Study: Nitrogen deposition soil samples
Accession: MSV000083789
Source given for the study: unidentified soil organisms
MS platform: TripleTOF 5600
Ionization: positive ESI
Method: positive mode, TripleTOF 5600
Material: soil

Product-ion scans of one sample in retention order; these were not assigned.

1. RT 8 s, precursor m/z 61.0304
mass:
43.0230 45.0027 44.0210 45.0202 45.0273
I(rel):
100 14 13 4 3

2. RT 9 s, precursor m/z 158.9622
mass:
72.9418 55.9399 71.9337 89.9446 76.9323 117.9433 113.9690 128.9563 96.9681
I(rel):
100 46 37 23 22 21 13 10 6

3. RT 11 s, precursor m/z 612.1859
mass:
357.0921 355.0968 356.0999 269.0182 403.0171 73.0507 267.0180 281.0682 357.0734 147.0769 356.0824 223.0928 417.0559 221.0966 283.0589 612.1877 148.0764 74.0543 221.1060 282.0622
I(rel):
100 84 47 45 38 36 35 35 26 19 19 18 16 15 13 10 7 7 6 3

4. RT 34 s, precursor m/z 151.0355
mass:
68.9832 110.0086 66.0208 114.9888 86.9953 96.9915 82.0145
I(rel):
100 22 15 5 4 3 3

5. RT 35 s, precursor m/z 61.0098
mass:
40.4966 43.0209 50.9918 56.9659 51.9880 54.4990 42.0385 41.0291 55.9644 41.9891 49.9897 43.9570 45.0012
I(rel):
100 32 31 26 23 21 17 15 11 7 5 5 3

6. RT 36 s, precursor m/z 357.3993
mass:
214.9195 140.9169 84.9600 170.9255 198.9446 344.8704 200.9393 232.9235 344.8920 96.9279 158.9271 124.9403 186.9189
I(rel):
100 38 20 18 17 15 6 6 5 4 4 3 2

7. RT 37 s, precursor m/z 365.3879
mass:
214.9172 140.9162 170.9267 84.9590 344.8638 186.9219 158.9293 96.9280 232.9245 344.8810 215.9194 270.8736
I(rel):
100 43 27 17 5 5 4 4 3 3 3 3

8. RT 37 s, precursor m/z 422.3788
mass:
214.9179 140.9175 344.8738 170.9291 84.9591 158.9250 198.9400 232.9301 344.9102
I(rel):
100 48 26 25 20 14 11 9 3

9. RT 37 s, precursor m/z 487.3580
mass:
214.9163 344.8750 474.8344 458.8533 140.9151 170.9257 345.8865 186.9201 328.9014 84.9588 198.9410 232.9235 218.9071 215.9220 344.9019 232.9429 459.8595 158.9277
I(rel):
100 67 34 33 24 19 14 8 6 5 4 4 4 3 3 3 2 2

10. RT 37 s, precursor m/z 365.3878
mass:
214.9146 140.9168 170.9292 84.9605 203.0498 158.9255 344.8629 203.0668 344.8892 215.9272 186.9220
I(rel):
100 45 23 12 8 5 5 5 4 3 3

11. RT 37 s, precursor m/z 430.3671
mass:
214.9177 344.8752 140.9193 170.9286 198.9411 84.9595 345.8808 254.9057 282.9138 270.8763 144.9026 256.9608 384.8654 232.9248 214.9477 96.9292
I(rel):
100 44 23 19 12 11 11 6 4 4 4 4 3 2 2 2

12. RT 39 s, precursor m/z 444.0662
mass:
444.0659 261.0286 158.9955 243.0172 182.9962 98.9758 282.0129 381.0725 201.0054 170.9964 321.0490 110.9743 143.0004 140.9850 124.9896 231.0172 264.0043 219.0187 152.9837 273.0289 221.9883 291.0367
I(rel):
100 68 48 48 42 38 31 29 26 20 16 8 8 6 6 6 6 5 4 4 3 3

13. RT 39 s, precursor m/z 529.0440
mass:
365.1053 466.0474 183.9521 346.0061 444.0704 243.9712 285.9823 203.0504 529.0464 243.0168 261.0292 303.9968 98.9750 110.9732 182.9984 158.9927 180.9742 285.0119 170.9953 282.0068
I(rel):
100 54 14 14 11 10 7 7 6 5 5 4 3 3 3 3 3 2 2 2

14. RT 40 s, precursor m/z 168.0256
mass:
85.9721 126.9966 113.9766 55.9772 58.0662 84.9617 83.9854 97.0000 103.9850 145.0080
I(rel):
100 25 10 8 6 4 3 3 3 2

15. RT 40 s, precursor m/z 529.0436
mass:
365.1051 466.0454 183.9521 444.0647 346.0100 243.9735 285.9869 203.0540 282.0116 529.0406 201.0062 243.0199 261.0257 267.9724 170.9939 448.9372 182.9970 303.9987
I(rel):
100 51 17 15 15 11 10 7 5 4 4 4 3 3 2 2 2 2

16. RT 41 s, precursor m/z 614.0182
mass:
365.1024 551.0291 466.0441 346.0130 550.9987 328.9440 183.9512 243.9712 466.0766 551.1177 340.9343 185.0415 180.9741
I(rel):
100 17 17 13 10 10 6 6 4 4 3 2 2

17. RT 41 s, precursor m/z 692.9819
mass:
629.9800 566.9922 361.9702 446.9413 545.0078 630.1549 344.9249 365.1129 284.8944 482.0119 545.0379 259.9401 344.9131 163.0620 356.9117 285.0081 458.9549 365.1331 359.8946
I(rel):
100 16 12 10 9 9 7 7 7 6 5 5 4 3 3 3 2 2 2

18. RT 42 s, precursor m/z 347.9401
mass:
101.9495 265.8833 283.8965 71.9525
I(rel):
100 60 24 9

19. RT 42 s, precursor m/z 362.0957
mass:
261.0302 158.9974 243.0166 182.9940 85.0284 98.9755 231.0169 281.0674 191.0369 110.9819 272.0658 201.0027 182.0321 362.0966 170.9962 101.9463 282.0133 124.9911 146.0184 73.0316 206.9937 152.0204
I(rel):
100 77 65 53 51 50 38 32 27 24 21 19 18 17 16 16 15 15 15 15 13 13

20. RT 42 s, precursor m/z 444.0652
mass:
444.0614 261.0276 158.9955 243.0168 98.9751 182.9959 282.0127 201.0077 381.0652 170.9955 110.9751 321.0491 140.9854 219.0181 124.9903 143.0022 263.9984 152.9866 221.9931 303.0346 101.9505 94.9780
I(rel):
100 67 54 50 45 45 30 25 21 21 13 12 9 8 7 7 6 4 4 3 3 3

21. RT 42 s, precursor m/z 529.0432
mass:
365.1045 466.0453 203.0491 243.9703 346.0038 183.9506 444.0688 261.0282 243.0223 285.9801 265.8781 529.0460 182.9999 381.0736 201.0081 285.9934 267.9761 303.9982 255.9725 187.0305 321.0496
I(rel):
100 51 14 14 13 11 9 7 5 5 5 4 4 3 3 3 3 3 2 2 2

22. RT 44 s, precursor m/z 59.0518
mass:
43.0197 42.0128 41.0405
I(rel):
100 12 4

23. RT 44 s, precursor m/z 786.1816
mass:
444.0629 786.1745 381.0714 723.1695 261.0285 321.0442 282.0161 243.0198 170.9893 365.1051 444.0288 158.9965
I(rel):
100 31 14 11 9 8 6 4 3 3 2 2

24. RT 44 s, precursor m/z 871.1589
mass:
466.0432 365.1044 529.0417 444.0628 808.1451 871.1606 261.0234 243.9685 346.0016
I(rel):
100 94 76 38 37 34 10 5 3

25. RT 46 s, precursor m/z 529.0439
mass:
365.1037 466.0544 261.0229 529.0451 444.0829 183.9494 243.9741 170.9958 192.9673 267.9814 243.0099 367.1157 346.0127 466.0757 201.0051 444.0518 158.9998 182.9978 466.0358 203.0571 243.9543 195.9493
I(rel):
100 25 13 11 10 10 9 6 6 6 5 5 5 5 4 4 4 4 4 3 3 3

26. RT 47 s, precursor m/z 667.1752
mass:
325.1143 163.0639 145.0484 341.0081 127.0389 429.0874 85.0292 97.0258 91.0439 325.1419 324.9866
I(rel):
100 50 45 27 20 17 13 4 4 4 4

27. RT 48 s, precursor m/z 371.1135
mass:
266.9960 73.0477 250.9671 355.0695 248.9888 149.0425 281.0464 222.9435 268.9779 265.0119 133.0106 147.0655 285.0186
I(rel):
100 60 44 34 24 13 11 9 6 4 4 3 3

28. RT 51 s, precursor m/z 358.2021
mass:
80.0514 341.1022 341.0862 149.0204
I(rel):
100 24 22 9

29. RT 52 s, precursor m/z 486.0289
mass:
275.9867 305.9605 233.9796 276.0030 197.9660 181.9673 215.9699 139.9509
I(rel):
100 45 26 21 20 15 6 3

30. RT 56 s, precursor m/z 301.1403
mass:
250.9832 301.1364 283.0463 127.0027 84.9592 197.0898 129.0519 267.0089 220.8760 73.0454 69.0703
I(rel):
100 88 64 36 32 27 22 21 9 5 5

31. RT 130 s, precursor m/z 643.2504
mass:
490.1679 643.2514 460.1629 442.1499 436.1477 454.1540 607.2345 589.2226 472.1464 625.2474 408.1451 148.0752 152.0712 374.1339 571.1931 625.2234 424.1467 472.1762 166.0838 394.1275 553.1859 348.1211
I(rel):
100 87 69 65 62 44 33 29 27 26 23 23 22 17 17 15 13 13 13 12 9 9

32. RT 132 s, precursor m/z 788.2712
mass:
771.2453 599.1497 455.1218 768.7822 753.2377 398.0840 542.1490 524.1342
I(rel):
100 17 11 5 4 3 2 2

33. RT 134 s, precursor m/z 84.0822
mass:
42.0368 41.0411 43.0574 68.0520 53.0047
I(rel):
100 35 23 2 2

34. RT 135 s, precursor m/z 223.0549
mass:
136.0203 207.0316 205.0427 191.0014 223.0530 149.0239 163.0331 149.9984 205.0604 138.0554 150.0389 78.0339 177.0438 124.0201 73.0471 133.0155 164.0188 162.9717 84.9626 209.0321 105.0515 175.9769
I(rel):
100 89 74 53 45 38 32 29 29 27 26 26 19 17 16 12 10 9 8 6 6 6

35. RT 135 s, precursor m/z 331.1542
mass:
331.1535 314.1326 259.1057 271.1101 286.1378 260.1192 98.9849 274.1298 146.0584 80.9707 302.1319 84.9643 284.1147
I(rel):
100 58 31 23 21 15 15 8 8 5 4 2 2

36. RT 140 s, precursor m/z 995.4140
mass:
177.0765 353.1496 178.0831 129.0553 145.0470 127.0412 705.2682
I(rel):
100 32 11 10 9 6 5

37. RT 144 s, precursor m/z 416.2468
mass:
133.0865 89.0615 371.2286 399.2183 73.0304 327.2040 177.1082 95.0437 45.0358 117.0629 381.1965 205.1005 233.0646 371.2154 195.0309 46.0696 83.0483 329.0209 215.0902 309.1606 205.1153 167.0871
I(rel):
100 98 90 86 78 39 38 31 31 31 28 23 22 21 15 15 13 13 11 6 5 5

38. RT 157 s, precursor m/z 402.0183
mass:
132.1022 402.0163 322.0693 321.0559 190.9664 149.0135 214.9133 84.9578 99.0052 219.0692 59.0745 58.0721
I(rel):
100 60 26 7 5 5 4 4 3 3 2 2

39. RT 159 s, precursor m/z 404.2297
mass:
207.1366 189.1257 132.1037 225.1467 133.0669 220.8708 151.0764 404.2311 171.1132 149.0949 161.1353 281.0477 279.0768 369.1770 363.1256 123.0813 119.0912 95.0889 174.0998 150.0516 194.0795 83.0514
I(rel):
100 48 43 35 17 17 14 13 12 11 10 10 10 9 9 8 8 8 8 7 6 6

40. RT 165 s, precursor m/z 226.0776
mass:
226.0790 208.0639 180.0750 84.9591 210.0369 180.0607 162.0537 119.0218 79.9815 77.0412 110.9751 91.0539 65.9700 135.0817 131.0913 71.9525 119.0842 83.0490 156.8893 97.9900 79.0567 112.9934
I(rel):
100 92 40 26 21 19 18 15 15 15 13 12 11 10 10 10 9 8 7 7 6 6

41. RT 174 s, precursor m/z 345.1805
mass:
151.0754 121.0630 133.0619 299.0610 162.0546 91.0531 56.9712 233.1369
I(rel):
100 48 22 22 16 15 14 10

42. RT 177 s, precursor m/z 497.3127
mass:
497.3090 443.2741 387.2225 311.2015 165.1238 281.1770 407.2685 139.0802 299.1658 251.1397 215.1109 393.1480 283.1676 189.1291 107.0859 81.0710 79.0539
I(rel):
100 44 16 13 9 9 7 6 6 6 5 4 3 3 2 2 2

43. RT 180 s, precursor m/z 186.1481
mass:
84.9591 71.9541 81.0671 40.9717 56.9442 100.9317 97.9678 72.9386 55.9401 55.0531
I(rel):
100 17 13 12 12 9 9 7 4 4

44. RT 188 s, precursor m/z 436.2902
mass:
436.2904 87.0448 350.2513 419.1979 149.0213 418.2456 150.0584 58.0680 205.0950 43.0238 158.1540 149.0262 46.0693 219.0732
I(rel):
100 29 13 2 1 1 1 1 1 1 1 1 1 1

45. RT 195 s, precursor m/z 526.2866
mass:
185.1501 508.2419 85.0295 167.1436 473.2163 85.0655 149.1356 93.0698 109.1013 289.0902 107.0858 69.0714
I(rel):
100 76 62 60 27 25 18 16 9 7 4 3

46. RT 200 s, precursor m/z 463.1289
mass:
301.0710 286.0481 185.1139 342.0200 463.1247 430.0757 229.0604 258.0485 359.0646 430.0974 201.0515 347.1519 307.1756
I(rel):
100 26 11 11 7 6 5 4 4 3 3 2 2

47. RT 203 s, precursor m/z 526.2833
mass:
167.1420 85.0693 109.0983 107.0818 228.0418 149.1293 121.1040 67.0565 97.0285 280.1263 83.0888
I(rel):
100 85 44 43 36 22 20 19 12 10 5

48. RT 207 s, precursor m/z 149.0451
mass:
133.0138 65.0410 115.0037 121.0288 93.0343 73.0485 75.0284 71.0342 46.9999 91.0546 45.0221 84.9626 44.9826 77.0384 88.9576 115.0536 43.0066 61.0149 80.0245 73.0681 61.0343 103.0521
I(rel):
100 66 56 46 27 27 27 15 14 11 9 8 8 7 6 5 5 5 4 4 4 4

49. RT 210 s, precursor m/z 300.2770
mass:
58.0681 209.1528 140.1440 275.1984 300.2770 235.1610 235.1734 263.7307 45.0364 143.0882 282.0483 282.0673 180.8794 42.0364 161.0994 127.0549 89.0613 282.1633 57.0731 55.0574 219.1351
I(rel):
100 50 44 36 30 21 10 9 9 8 7 7 6 6 5 5 4 4 3 3 3

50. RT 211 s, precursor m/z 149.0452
mass:
133.0136 115.0033 75.0275 65.0405 73.0486 121.0298 93.0345 45.0195 149.0441 71.0328 102.9692 46.9976 61.0122 104.9820 43.0040 44.9816 77.0407
I(rel):
100 42 23 21 20 12 8 6 6 6 5 4 3 3 3 3 2

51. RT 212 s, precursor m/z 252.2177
mass:
46.0680 207.1617 189.9715 91.0531 103.0781 188.9783
I(rel):
100 17 17 8 3 3

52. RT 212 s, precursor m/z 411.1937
mass:
177.0539 145.0267 235.1384 265.1569 147.0437 365.1061 329.1228 279.0856 117.0348 149.0623
I(rel):
100 51 50 50 33 25 8 7 7 3

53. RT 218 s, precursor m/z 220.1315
mass:
117.9360 135.9424 72.9380 118.9411 142.9781 160.9897 144.9556 56.9473 55.9365 100.9330 205.1022 204.0850 100.9723 177.0897 116.9331 101.9514 84.9584
I(rel):
100 79 70 63 46 43 41 33 33 32 28 21 19 19 5 5 4

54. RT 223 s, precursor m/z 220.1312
mass:
100.9322 220.1345 117.9334 72.9380 205.1619 118.9416 56.9431 142.9796 100.9716 55.9362 202.0911 101.9470 145.9635 91.0586 70.9582 177.1290 144.9576 130.9780 119.0868 102.9467 84.9626 105.9349
I(rel):
100 82 78 38 35 33 25 22 20 18 17 15 15 15 13 12 11 11 10 9 8 6

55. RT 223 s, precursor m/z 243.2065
mass:
46.0687 198.1512 79.0530 135.1145 181.1281 70.9421 121.1055 163.1152 111.9666 81.0699 171.0973 84.9594 43.0208 103.0216 114.9664 113.9641 199.0984 77.0390 71.9270 135.1260 105.0659 93.0698
I(rel):
100 33 24 17 17 14 14 14 14 13 11 11 9 9 7 7 6 6 5 5 4 4

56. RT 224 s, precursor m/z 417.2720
mass:
220.1314 327.0828 357.1666 79.0575 177.0542 399.1738 399.1399 163.0349 327.0968 284.0725 203.0459 119.0864 297.0914 147.0500
I(rel):
100 59 13 12 12 9 9 9 8 8 7 5 4 3

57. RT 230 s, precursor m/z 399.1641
mass:
399.1591 299.1110 353.1373 153.0158 231.0709 187.0891 152.0555 339.1612 102.9685 101.0612 179.0875 77.0424
I(rel):
100 12 10 6 6 5 5 5 3 3 2 1

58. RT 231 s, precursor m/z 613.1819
mass:
613.1877 358.0703 357.0678 356.0683 355.0733 281.0467 222.0867 282.0558 268.9950 268.0017 181.0455 283.0475 269.9960 148.0623 73.0461 287.0059 223.0816 284.0363 137.0562 473.0949 147.0646 221.0819
I(rel):
100 69 45 42 32 27 25 20 18 18 13 10 9 9 8 8 7 6 6 5 3 3

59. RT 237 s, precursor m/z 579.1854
mass:
579.1829 223.0578 325.1084 355.1195 301.1430 133.0641 310.0847 337.1041 322.0778 292.0686 309.0800 167.0736 175.0390 180.0771 233.0780 293.0871 249.0849 247.0845 107.0514 207.0670 279.1016 237.0925
I(rel):
100 54 50 41 38 36 25 22 20 19 13 13 13 12 12 10 9 9 9 8 8 8

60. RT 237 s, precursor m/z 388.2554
mass:
267.0006 73.0475 355.0611 129.0592 250.9708 255.1104 183.0800 147.0676 355.0773 111.0452 107.0852 175.1141 328.1656 328.1937 325.2016 101.0634 205.1204 142.0787 45.0365 81.0723
I(rel):
100 48 42 31 26 19 16 14 14 13 12 12 11 11 11 9 9 7 6 3

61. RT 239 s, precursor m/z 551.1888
mass:
551.1882 325.1039 310.0830 223.0606 355.1146 337.1048 133.0655 265.0849 175.0399 293.0773 167.0691 107.0513 533.2177 309.0871 151.0306 295.0949 516.2337 180.0775 277.0769 447.0627 247.0757 222.0687
I(rel):
100 64 41 34 33 32 26 24 22 18 17 14 14 13 13 13 10 10 10 9 9 9

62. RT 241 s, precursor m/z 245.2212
mass:
113.9640 72.9380 46.0675 128.9487 185.9484 87.0439 116.9624 155.0040 55.9362 115.0375 102.9459 100.9557 95.0855 165.1249 200.1644 131.9707 81.0713 128.0637 147.1148 96.9589 141.0672 183.1315
I(rel):
100 71 27 24 15 12 12 11 9 9 8 7 7 7 6 5 5 4 4 4 3 3

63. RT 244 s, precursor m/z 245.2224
mass:
113.9644 72.9381 46.0681 128.9503 96.9642 185.9501 155.0046 183.1382 116.9634 115.0375 102.9502 71.9313 111.0837 123.1161 101.9525 55.9362 155.0132 87.0436 81.0697 81.0775 95.0884 200.1631
I(rel):
100 96 38 28 21 17 16 14 13 13 12 10 8 8 7 7 7 7 6 6 5 5
